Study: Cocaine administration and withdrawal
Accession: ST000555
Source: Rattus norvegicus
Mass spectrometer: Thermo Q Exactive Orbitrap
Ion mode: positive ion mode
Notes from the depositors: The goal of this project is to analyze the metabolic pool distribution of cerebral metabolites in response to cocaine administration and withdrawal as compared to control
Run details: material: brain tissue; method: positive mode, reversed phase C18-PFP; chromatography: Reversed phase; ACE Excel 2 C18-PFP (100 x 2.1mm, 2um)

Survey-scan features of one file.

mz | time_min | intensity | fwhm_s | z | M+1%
257.1 | 2.06 | 9.4e4 | 2 | - | -
767.9 | 2.06 | 7.8e4 | 1 | 1 | 54
380.2 | 2.06 | 6.3e4 | 2 | 1 | 42
203.1 | 2.06 | 3.7e4 | 3 | - | -
512.2 | 2.06 | 3.1e4 | 3 | - | -
442.2 | 2.06 | 2.6e4 | 2 | 1 | 41
714.2 | 2.06 | 9.7e4 | 2 | - | -
699.8 | 2.06 | 4.0e4 | 1 | - | -
546.0 | 2.06 | 2.6e4 | 3 | 1 | 35
232.1 | 2.07 | 6.4e4 | 3 | - | -
428.0 | 2.07 | 6.0e4 | 2 | - | -
201.0 | 2.07 | 6.0e4 | 3 | - | -
263.9 | 2.07 | 4.6e4 | 2 | - | -
341.4 | 2.07 | 3.0e4 | 3 | - | -
364.1 | 2.07 | 2.6e4 | 2 | - | -
665.9 | 2.08 | 7.5e4 | 2 | 1 | 39
578.2 | 2.08 | 4.7e4 | 4 | 1 | 51
233.3 | 2.08 | 4.5e4 | 2 | - | -
420.0 | 2.08 | 3.8e4 | 2 | 1 | 43
231.1 | 2.08 | 3.3e4 | 3 | - | -
351.4 | 2.08 | 2.6e4 | 2 | - | -
229.0 | 2.08 | 9.9e4 | 2 | - | -
419.1 | 2.08 | 6.4e4 | 4 | - | -
293.3 | 2.08 | 5.2e4 | 2 | - | -
213.0 | 2.08 | 4.7e4 | 5 | - | -
230.0 | 2.08 | 3.6e4 | 2 | - | -
210.1 | 2.09 | 9.5e4 | 2 | - | -
551.0 | 2.09 | 7.5e4 | 2 | 1 | 27
185.3 | 2.09 | 5.0e4 | 19 | - | -
429.2 | 2.09 | 4.0e4 | 2 | 1 | 24
746.5 | 2.09 | 3.0e4 | 3 | 1 | 35
438.8 | 2.10 | 9.5e4 | 2 | 1 | 16
152.2 | 2.10 | 5.9e4 | 19 | - | -
261.1 | 2.10 | 5.1e4 | 2 | - | -
591.1 | 2.11 | 4.3e4 | 2 | 1 | 21
238.2 | 2.11 | 5.5e4 | 2 | - | -
555.3 | 2.11 | 2.8e4 | 3 | - | -
237.2 | 2.12 | 3.1e4 | 2 | - | -
375.8 | 2.13 | 1.1e5 | 2 | - | -
368.1 | 2.13 | 1.1e5 | 2 | 1 | 20
510.7 | 2.13 | 2.7e4 | 2 | - | -
182.1 | 2.13 | 2.7e4 | 20 | - | -
295.1 | 2.14 | 5.0e4 | 2 | - | -
553.2 | 2.14 | 3.6e4 | 3 | 1 | 36
423.4 | 2.15 | 9.5e4 | 2 | 1 | 17
374.8 | 2.15 | 8.2e4 | 2 | - | -
163.1 | 2.15 | 7.2e4 | 20 | - | -
380.3 | 2.15 | 4.6e4 | 2 | - | -
381.0 | 2.15 | 3.1e4 | 2 | - | -
393.3 | 2.16 | 4.5e4 | 2 | 1 | 29
258.8 | 2.16 | 6.7e4 | 3 | - | -
228.2 | 2.16 | 3.9e4 | 8 | - | -
280.0 | 2.16 | 3.3e4 | 4 | - | -
264.0 | 2.16 | 3.2e4 | 3 | - | -
161.1 | 2.16 | 2.9e4 | 19 | - | -
195.1 | 2.17 | 8.2e4 | 18 | - | -
360.1 | 2.18 | 5.0e4 | 2 | 1 | 31
218.1 | 2.18 | 3.6e4 | 7 | - | -
501.1 | 2.18 | 3.2e4 | 2 | - | -
499.2 | 2.18 | 3.5e4 | 2 | 1 | 34
253.1 | 2.19 | 7.3e4 | 2 | 1 | 17
290.3 | 2.20 | 2.6e4 | 2 | - | -
300.3 | 2.20 | 8.7e4 | 2 | - | -
301.3 | 2.20 | 5.8e4 | 2 | 1 | 29
354.1 | 2.20 | 3.3e4 | 4 | 1 | 30
599.5 | 2.20 | 3.2e4 | 3 | - | -
435.9 | 2.21 | 6.9e4 | 2 | 1 | 17
192.2 | 2.21 | 6.0e4 | 2 | - | -
193.2 | 2.21 | 4.9e4 | 2 | - | -
269.9 | 2.21 | 4.8e4 | 2 | 1 | 29
402.9 | 2.21 | 4.7e4 | 2 | - | -
343.8 | 2.21 | 2.8e4 | 2 | - | -
403.9 | 2.22 | 4.3e4 | 3 | - | -
427.1 | 2.22 | 2.6e4 | 3 | - | -
412.7 | 2.22 | 5.8e4 | 2 | - | -
82.9 | 2.22 | 4.8e4 | 3 | - | -
929.0 | 2.22 | 2.8e4 | 2 | 1 | 24
324.9 | 2.22 | 2.6e4 | 4 | - | -
399.1 | 2.22 | 2.6e4 | 2 | - | -
415.9 | 2.22 | 2.5e4 | 1 | - | -
707.0 | 2.23 | 6.5e4 | 2 | 1 | 47
338.8 | 2.23 | 4.0e4 | 3 | - | -
348.9 | 2.23 | 3.9e4 | 4 | - | -
397.9 | 2.23 | 3.0e4 | 2 | - | -
223.1 | 2.24 | 9.4e4 | 2 | - | -
431.0 | 2.24 | 7.4e4 | 2 | 1 | 33
281.2 | 2.24 | 7.3e4 | 2 | - | -
117.2 | 2.24 | 6.8e4 | 4 | - | -
819.3 | 2.24 | 5.9e4 | 2 | - | -
264.8 | 2.24 | 5.1e4 | 2 | - | -
318.0 | 2.24 | 4.7e4 | 2 | 1 | 23
372.8 | 2.24 | 4.0e4 | 2 | - | -
869.9 | 2.24 | 4.0e4 | 2 | 1 | 26
714.0 | 2.24 | 3.5e4 | 2 | 1 | 43
443.1 | 2.24 | 3.4e4 | 3 | 1 | 47
134.1 | 2.24 | 2.7e4 | 3 | - | -
298.1 | 2.24 | 5.5e4 | 2 | - | -
471.7 | 2.24 | 4.5e4 | 4 | 1 | 36
99.1 | 2.24 | 3.4e4 | 21 | - | -
239.2 | 2.25 | 4.9e4 | 2 | - | -
350.8 | 2.25 | 4.3e4 | 2 | - | -
261.2 | 2.25 | 3.4e4 | 3 | - | -
164.1 | 2.25 | 7.8e4 | 2 | - | -
147.1 | 2.25 | 7.0e4 | 2 | - | -
645.9 | 2.26 | 3.2e4 | 3 | 1 | 29
646.1 | 2.27 | 3.8e4 | 2 | 1 | 24
457.3 | 2.27 | 3.0e4 | 2 | 1 | 30
295.1 | 2.27 | 5.9e4 | 2 | - | -
696.6 | 2.28 | 1.1e5 | 2 | - | -
494.8 | 2.28 | 8.4e4 | 2 | 1 | 15
442.2 | 2.28 | 2.5e4 | 3 | - | -
301.3 | 2.30 | 9.8e4 | 3 | 1 | 32
367.9 | 2.31 | 8.3e4 | 3 | - | -
324.1 | 2.31 | 4.0e4 | 2 | 1 | 36
229.2 | 2.31 | 2.9e4 | 4 | - | -
611.7 | 2.31 | 2.8e4 | 2 | - | -
612.4 | 2.32 | 8.8e4 | 2 | 1 | 12
481.9 | 2.32 | 6.1e4 | 2 | - | -
128.2 | 2.32 | 2.9e4 | 19 | - | -
253.2 | 2.32 | 3.1e4 | 5 | - | -
113.2 | 2.33 | 2.8e4 | 31 | - | -
300.3 | 2.34 | 8.5e4 | 2 | - | -
507.8 | 2.34 | 7.6e4 | 2 | - | -
222.1 | 2.34 | 5.9e4 | 2 | - | -
760.9 | 2.34 | 2.9e4 | 2 | - | -
460.1 | 2.35 | 3.3e4 | 2 | 1 | 39
221.2 | 2.35 | 3.0e4 | 6 | - | -
306.2 | 2.36 | 8.3e4 | 2 | 1 | 26
206.1 | 2.36 | 5.6e4 | 3 | - | -
356.0 | 2.36 | 4.0e4 | 2 | 1 | 28
242.9 | 2.36 | 3.9e4 | 2 | - | -
274.0 | 2.36 | 2.7e4 | 2 | - | -
194.1 | 2.37 | 8.3e4 | 2 | - | -
225.2 | 2.37 | 3.9e4 | 6 | - | -
295.1 | 2.37 | 6.5e4 | 2 | 1 | 31
148.1 | 2.37 | 3.8e4 | 9 | - | -
94.2 | 2.37 | 2.6e4 | 32 | - | -
441.9 | 2.37 | 2.5e4 | 4 | - | -
172.1 | 2.38 | 5.7e4 | 3 | - | -
176.1 | 2.38 | 5.0e4 | 3 | - | -
159.1 | 2.38 | 4.5e4 | 3 | - | -
155.1 | 2.38 | 3.5e4 | 20 | - | -
469.2 | 2.38 | 3.4e4 | 1 | - | -
137.2 | 2.39 | 4.1e4 | 2 | - | -
144.3 | 2.40 | 5.1e4 | 3 | - | -
440.7 | 2.40 | 3.6e4 | 3 | - | -
231.1 | 2.40 | 3.0e4 | 2 | - | -
975.9 | 2.40 | 2.9e4 | 2 | - | -
292.3 | 2.40 | 4.2e4 | 2 | - | -
303.2 | 2.40 | 3.7e4 | 2 | - | -
162.1 | 2.40 | 3.5e4 | 18 | - | -
653.9 | 2.40 | 3.0e4 | 3 | 1 | 21
610.1 | 2.40 | 2.5e4 | 4 | - | -
87.2 | 2.41 | 6.0e4 | 20 | - | -
104.3 | 2.43 | 3.8e4 | 20 | - | -
526.9 | 2.43 | 3.2e4 | 4 | - | -
395.4 | 2.44 | 3.0e4 | 3 | - | -
262.1 | 2.45 | 1.0e5 | 2 | 1 | 24
976.0 | 2.45 | 4.2e4 | 3 | - | -
175.1 | 2.45 | 2.6e4 | 20 | - | -
650.7 | 2.45 | 3.9e4 | 2 | - | -
697.6 | 2.45 | 3.6e4 | 3 | - | -
976.4 | 2.45 | 3.6e4 | 3 | - | -
542.9 | 2.45 | 3.1e4 | 2 | - | -
694.2 | 2.45 | 2.6e4 | 2 | - | -
413.0 | 2.46 | 1.0e5 | 2 | 1 | 20
813.7 | 2.46 | 5.2e4 | 3 | - | -
375.2 | 2.46 | 2.9e4 | 2 | 1 | 34
794.4 | 2.47 | 1.1e5 | 3 | - | -
283.2 | 2.47 | 4.1e4 | 2 | - | -
305.2 | 2.47 | 3.7e4 | 3 | - | -
477.3 | 2.47 | 1.1e5 | 2 | 1 | 13
237.1 | 2.47 | 7.5e4 | 2 | 1 | 19
795.0 | 2.47 | 6.8e4 | 3 | - | -
545.3 | 2.47 | 4.2e4 | 2 | 1 | 33
503.1 | 2.47 | 3.9e4 | 2 | 1 | 34
642.8 | 2.47 | 3.8e4 | 2 | 1 | 46
670.3 | 2.47 | 2.8e4 | 3 | 1 | 48
489.4 | 2.47 | 2.8e4 | 3 | - | -
314.1 | 2.48 | 7.0e4 | 2 | 1 | 28
160.1 | 2.48 | 5.9e4 | 3 | - | -
253.9 | 2.48 | 5.7e4 | 2 | 1 | 22
173.0 | 2.48 | 4.4e4 | 19 | - | -
425.8 | 2.48 | 4.4e4 | 2 | 1 | 39
177.0 | 2.48 | 3.1e4 | 12 | - | -
259.1 | 2.48 | 2.9e4 | 4 | - | -
161.1 | 2.48 | 2.9e4 | 19 | - | -
651.7 | 2.48 | 2.9e4 | 3 | - | -
354.2 | 2.49 | 5.5e4 | 2 | 1 | 20
571.3 | 2.49 | 7.7e4 | 2 | - | -
457.4 | 2.49 | 4.4e4 | 2 | - | -
213.0 | 2.50 | 4.1e4 | 7 | - | -
649.6 | 2.50 | 3.1e4 | 2 | - | -
157.2 | 2.50 | 2.5e4 | 19 | - | -
435.9 | 2.51 | 8.9e4 | 2 | - | -
653.0 | 2.51 | 6.4e4 | 2 | - | -
218.1 | 2.51 | 5.9e4 | 2 | - | -
127.2 | 2.51 | 4.4e4 | 21 | - | -
577.9 | 2.51 | 4.3e4 | 4 | 1 | 39
307.1 | 2.51 | 3.6e4 | 2 | 1 | 25
